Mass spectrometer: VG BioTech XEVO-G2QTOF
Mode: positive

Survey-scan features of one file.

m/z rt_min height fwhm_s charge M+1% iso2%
141.958 0.36 3.8e1 6 - - -
97.968 0.51 4.8e1 7 - - -
122.925 0.83 1.2e3 1 - - -
381.073 1.02 4.7e2 3 - - -
142.126 1.10 9.3e1 2 - - -
142.122 1.14 1.4e2 1 - - -
70.066 1.29 1.2e2 2 - - -
82.029 1.32 6.7e1 3 - - -
84.044 1.42 1.2e2 2 - - -
111.079 1.65 5.9e1 2 - - -
142.122 1.73 6.8e2 4 - - -
77.038 1.79 1.8e2 6 - - -
91.056 1.80 3.1e2 5 - - -
122.067 1.80 3.1e2 4 - - -
103.054 1.81 4.9e2 2 - - -
91.054 1.81 4.6e2 3 - - -
93.069 1.82 4.3e2 5 - - -
121.064 1.82 3.5e3 5 - - -
82.065 1.92 1.1e2 3 - - -
140.106 1.93 3.3e2 2 - - -
151.075 2.03 1.1e3 4 - - -
91.056 2.04 3.6e2 2 - - -
91.053 2.06 3.2e2 3 - - -
152.081 2.06 1.2e2 3 - - -
119.048 2.07 3.3e2 4 - - -
163.036 2.16 1.2e2 2 - - -
89.037 2.17 6.0e1 3 - - -
135.044 2.18 4.2e1 2 - - -
107.045 2.25 7.4e1 4 - - -
107.051 2.31 6.5e1 4 - - -
197.083 2.32 2.6e2 1 - - -
165.056 2.33 2.3e2 4 - - -
158.961 2.33 3.8e1 5 - - -
165.054 2.33 3.2e2 3 - - -
109.064 2.33 2.1e2 3 - - -
153.052 2.34 3.9e1 3 - - -
137.058 2.34 2.9e2 3 - - -
133.028 2.35 1.2e2 2 - - -
145.059 2.45 2.1e2 3 - - -
660.172 2.47 2.5e2 5 - - -
206.045 2.53 2.1e2 3 - - -
163.040 2.66 1.5e3 4 - - -
117.033 2.67 6.4e2 4 - - -
135.044 2.67 5.2e2 4 1 19 -
163.038 2.68 2.0e3 4 1 13 -
145.027 2.68 8.7e2 5 1 12 -
89.038 2.71 4.5e2 4 - - -
79.054 2.71 5.8e1 5 - - -
105.068 2.83 2.8e2 4 - - -
466.112 2.90 2.1e2 2 - - -
612.173 2.91 5.7e1 2 - - -
628.142 2.91 1.4e2 3 - - -
304.044 2.92 1.8e2 3 - - -
129.053 2.92 3.4e1 3 - - -
611.178 2.93 9.6e1 4 - - -
776.218 2.93 8.2e1 4 - - -
465.103 2.93 2.5e3 3 - - -
85.028 2.93 5.9e1 4 - - -
629.159 2.93 5.4e1 4 - - -
303.049 2.93 3.0e3 4 1 19 -
773.214 2.93 2.3e3 4 1 39 7
627.155 2.93 8.0e2 5 - - -
627.172 2.98 1.1e2 1 - - -
611.165 2.98 1.0e2 1 - - -
773.203 2.98 2.2e2 1 1 53 -
758.219 3.03 9.3e2 3 1 20 -
129.053 3.03 8.5e1 3 - - -
85.030 3.03 6.7e1 3 - - -
451.106 3.04 1.3e2 2 - - -
759.253 3.04 7.0e1 3 - - -
147.064 3.06 7.3e1 3 - - -
595.135 3.13 9.7e1 5 - - -
287.055 3.14 4.8e3 7 1 18 -
147.065 3.14 1.2e2 3 - - -
760.206 3.14 4.0e1 6 - - -
449.108 3.15 3.9e3 7 1 27 4
757.220 3.15 2.8e3 6 1 41 -
611.162 3.15 1.2e3 7 - - -
758.232 3.15 5.8e2 4 1 33 17
129.053 3.15 1.5e2 3 - - -
612.184 3.15 9.8e1 3 - - -
451.131 3.16 4.8e1 4 - - -
612.173 3.16 2.4e2 3 - - -
595.157 3.16 2.0e2 2 - - -
597.179 3.16 5.7e1 3 - - -
612.154 3.17 1.8e2 3 - - -
177.054 3.21 8.8e2 3 - - -
149.061 3.24 8.0e1 4 - - -
105.069 3.45 4.3e1 5 - - -
189.129 3.46 7.0e1 4 - - -
95.086 3.47 3.3e2 4 - - -
197.117 3.53 1.2e2 2 - - -
235.179 3.54 8.7e2 3 1 27 -
235.181 3.54 1.1e3 5 1 21 -
86.096 3.55 8.3e2 5 - - -
87.099 3.57 3.6e1 3 - - -
145.028 3.69 1.5e2 1 - - -
433.152 3.78 4.6e2 6 - - -
85.027 3.91 3.7e2 4 - - -
147.064 3.91 1.4e2 5 - - -
